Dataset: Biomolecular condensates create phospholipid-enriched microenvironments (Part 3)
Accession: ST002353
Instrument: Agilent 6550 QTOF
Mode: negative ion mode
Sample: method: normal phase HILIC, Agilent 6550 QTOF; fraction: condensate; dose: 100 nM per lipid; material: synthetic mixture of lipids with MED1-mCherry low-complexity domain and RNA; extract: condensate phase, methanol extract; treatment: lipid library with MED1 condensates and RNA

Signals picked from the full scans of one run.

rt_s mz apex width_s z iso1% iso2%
617 919.210 7.1e4 9 1 57 -
617 315.047 6.4e4 14 - - -
623 307.101 4.5e4 8 - - -
624 115.921 5.6e4 7 - - -
629 935.188 5.0e4 7 - - -
631 329.031 3.3e5 12 1 11 -
633 913.213 7.6e5 13 1 35 11
633 621.122 5.1e5 12 1 20 6
633 951.159 2.2e5 10 1 33 -
633 164.012 1.5e5 13 - - -
636 291.087 2.5e7 437 - - -
643 313.065 5.3e4 6 - - -
644 605.156 3.6e5 9 1 23 -
644 289.288 1.4e5 12 - - -
645 292.088 8.1e6 47 1 17 2
648 247.094 1.9e5 47 - - -
649 145.039 6.1e5 10 - - -
649 123.044 1.4e5 10 - - -
649 145.540 8.5e4 9 - - -
656 215.068 4.1e5 7 - - -
656 329.030 2.0e5 7 - - -
657 233.078 5.0e5 7 1 9 -
658 313.065 4.9e4 170 - - -
660 123.969 1.2e5 24 - - -
661 122.970 2.3e6 24 - - -
661 240.908 7.9e4 21 - - -
661 320.881 7.6e4 15 - - -
661 322.877 4.3e4 14 - - -
662 98.972 1.5e5 39 - - -
662 100.968 7.4e4 27 - - -
662 124.967 7.2e4 25 - - -
662 262.910 4.4e4 16 - - -
665 180.941 2.0e5 26 - - -
666 176.949 5.8e4 66 - - -
670 286.910 5.3e4 25 - - -
673 284.915 1.2e5 30 - - -
673 178.945 6.2e4 42 - - -
674 238.912 4.9e4 30 - - -
675 342.886 4.2e4 29 - - -
681 144.975 5.4e4 50 - - -
